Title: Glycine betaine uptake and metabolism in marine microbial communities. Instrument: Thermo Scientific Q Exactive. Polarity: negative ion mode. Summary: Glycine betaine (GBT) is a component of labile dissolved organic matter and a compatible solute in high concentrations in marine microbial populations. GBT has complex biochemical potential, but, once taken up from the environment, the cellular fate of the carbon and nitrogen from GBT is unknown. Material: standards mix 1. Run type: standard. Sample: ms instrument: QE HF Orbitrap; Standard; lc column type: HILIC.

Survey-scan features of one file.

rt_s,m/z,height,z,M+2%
815,65.0133,1.3e6,-,-
815,145.0511,1.3e6,-,-
815,91.0290,1.2e6,-,-
815,68.0130,1.0e6,-,-
817,136.9390,1.4e6,-,-
818,61.9952,1.1e7,-,-
818,61.0004,1.5e6,-,-
821,106.0399,8.8e6,-,-
821,107.0352,3.2e6,-,-
821,176.9969,1.4e6,-,-
822,216.9091,3.8e6,-,-
822,195.9264,2.0e6,-,-
822,97.9630,1.2e6,-,-
823,96.9589,7.6e8,1,5
823,194.9270,1.3e8,1,9
823,97.9583,5.8e6,-,-
823,79.9561,3.1e6,-,-
823,314.8647,2.9e6,1,28
823,176.9162,1.5e6,-,-
823,330.8420,9.9e5,-,-
824,60.9918,7.1e8,-,-
826,60.9958,6.7e6,-,-
826,60.9830,1.6e6,-,-
828,106.0399,1.4e7,1,-
828,107.0352,4.4e6,-,-
828,83.0239,3.6e6,-,-
828,109.0396,3.1e6,-,-
828,145.0511,2.1e6,-,-
828,91.0290,2.0e6,-,-
828,61.0166,1.6e6,-,-
828,68.0130,1.4e6,-,-
828,65.0133,1.4e6,-,-
828,216.8966,1.2e6,-,-
828,92.0242,1.1e6,-,-
831,61.0007,1.3e6,-,-
832,136.9391,1.5e6,-,-
832,118.9410,1.4e6,-,-
833,106.0399,9.0e6,-,-
833,107.0352,3.5e6,-,-
833,109.0396,2.2e6,-,-
833,132.0557,1.6e6,-,-
833,145.0511,1.4e6,-,-
833,91.0290,1.1e6,-,-
834,60.9831,1.4e6,-,-
836,88.9869,2.7e6,-,-
837,61.9954,9.1e6,-,-
843,60.9833,1.3e6,-,-
844,61.0013,1.0e6,-,-
849,173.0085,1.5e7,1,1
850,111.0076,1.4e6,1,-
851,60.0079,1.9e6,-,-
852,96.9590,4.5e7,-,-
852,129.0183,4.5e6,1,-
852,85.0283,2.0e6,1,-
853,60.9958,6.2e6,-,-
854,60.9832,1.3e6,-,-
856,106.0399,1.1e7,1,-
856,107.0352,4.2e6,-,-
856,109.0396,3.2e6,-,-
856,83.0239,3.0e6,-,-
856,132.0557,2.3e6,-,-
856,145.0510,2.1e6,-,-
856,91.0290,1.5e6,-,-
856,65.0133,1.3e6,-,-
856,148.0507,1.2e6,-,-
856,92.0242,1.2e6,-,-
856,163.0617,1.0e6,-,-
856,68.0130,1.0e6,-,-
856,131.0353,1.0e6,-,-
856,136.0506,1.0e6,-,-
856,121.0509,9.7e5,-,-
863,60.9667,1.3e6,-,-
866,94.9794,1.4e6,-,-
870,60.9829,1.3e6,-,-
871,106.0399,8.9e6,-,-
871,83.0239,2.5e6,-,-
871,109.0396,2.3e6,-,-
873,94.9794,1.4e6,-,-
873,60.9667,1.4e6,-,-
876,106.0400,1.1e7,1,-
876,107.0352,4.0e6,-,-
876,109.0396,2.5e6,-,-
876,132.0557,2.3e6,-,-
876,83.0239,2.0e6,-,-
876,145.0511,1.9e6,-,-
876,191.0192,1.8e6,1,-
876,91.0290,1.6e6,-,-
876,131.0353,1.2e6,-,-
876,148.0507,1.2e6,-,-
876,65.0133,1.1e6,-,-
876,163.0617,1.0e6,-,-
876,136.0507,9.8e5,-,-
876,130.0401,9.8e5,-,-
876,105.0447,9.7e5,-,-
882,60.9831,1.3e6,-,-
883,96.9589,5.2e6,-,-
886,94.9794,1.6e6,-,-
888,60.9667,1.0e6,-,-
889,61.0006,1.3e6,-,-
890,96.9589,5.8e6,-,-
892,60.9825,1.3e6,-,-
894,60.9879,6.6e6,-,-
895,96.9589,3.2e6,-,-
898,60.9832,1.3e6,-,-
906,109.0396,2.1e6,-,-
906,60.9667,1.2e6,-,-
907,116.9275,1.2e6,-,-
907,60.9832,1.2e6,-,-
915,106.0399,1.0e7,1,-
915,83.0239,3.4e6,-,-
915,107.0352,3.3e6,-,-
915,109.0396,3.0e6,-,-
915,65.0133,1.8e6,-,-
915,132.0557,1.8e6,-,-
915,145.0511,1.4e6,-,-
915,68.0130,1.3e6,-,-
915,66.0085,1.2e6,-,-
915,136.0506,1.1e6,-,-
915,82.0286,1.0e6,-,-
915,148.0507,1.0e6,-,-
916,61.0168,1.4e6,-,-
922,60.9879,5.8e6,-,-
922,91.0290,1.5e6,-,-
922,60.9829,1.4e6,-,-
923,96.9589,6.7e6,-,-
923,61.9871,2.4e6,-,-
923,173.0085,1.5e6,-,-
929,94.9794,1.3e6,-,-
935,60.9831,1.3e6,-,-
938,60.9957,5.1e6,-,-
940,90.9702,1.1e6,-,-
943,60.9667,1.5e6,-,-
948,106.0399,1.1e7,1,-
948,107.0352,4.1e6,-,-
948,109.0396,3.3e6,-,-
948,83.0239,3.0e6,-,-
948,91.0290,2.0e6,-,-
948,132.0557,1.9e6,-,-
948,145.0510,1.6e6,-,-
948,65.0133,1.4e6,-,-
948,122.0349,1.4e6,-,-
948,92.0242,1.4e6,-,-
948,60.9831,1.4e6,-,-
948,68.0130,1.3e6,-,-
948,136.0506,1.3e6,-,-
948,148.0508,1.3e6,-,-
948,131.0353,1.2e6,-,-
948,163.0618,1.2e6,-,-
948,121.0509,1.1e6,-,-
948,134.0350,9.9e5,-,-
955,60.9957,5.7e6,-,-
957,107.0352,2.1e6,-,-
957,83.0239,1.9e6,-,-
957,61.0002,1.3e6,-,-
957,65.0133,1.1e6,-,-
963,60.9878,6.1e6,-,-
964,61.9871,1.8e6,-,-
964,60.9830,1.3e6,-,-
967,106.0399,7.2e6,-,-
967,131.0353,1.1e6,-,-
967,145.0510,1.1e6,-,-
971,60.9830,1.0e6,-,-
975,61.0005,1.2e6,-,-
982,60.9879,5.2e6,-,-
982,94.9794,1.1e6,-,-
983,60.9958,5.6e6,-,-
984,60.9830,1.2e6,-,-
989,83.0239,2.0e6,-,-
989,60.0079,2.0e6,-,-
989,145.0510,9.7e5,-,-
990,60.9827,9.8e5,-,-
991,61.0009,1.1e6,-,-
994,60.9832,1.2e6,-,-
997,61.0164,1.1e6,-,-
999,60.9668,1.7e6,-,-
1006,106.0399,8.3e6,1,-
1006,60.9879,4.9e6,-,-
1006,107.0352,3.2e6,-,-
1006,83.0239,2.7e6,-,-
1006,109.0396,2.7e6,-,-
1006,145.0510,1.4e6,-,-
1006,91.0290,1.4e6,-,-
1006,65.0133,1.2e6,-,-
1006,68.0130,1.1e6,-,-
1006,163.0617,9.9e5,-,-
1008,61.0004,1.3e6,-,-
1008,94.9794,1.2e6,-,-
1012,83.0239,2.4e6,-,-
1012,145.0510,1.1e6,-,-
1018,60.9958,5.8e6,-,-
1020,74.9926,1.7e6,-,-
1020,60.9824,1.1e6,-,-
1024,132.0557,1.2e6,-,-
1024,68.0130,1.0e6,-,-
1025,60.9667,2.0e6,-,-
1025,61.0165,1.7e6,-,-
1028,106.0399,7.5e6,1,-
1028,83.0239,3.3e6,-,-
1028,109.0396,2.6e6,-,-
1028,145.0510,1.3e6,-,-
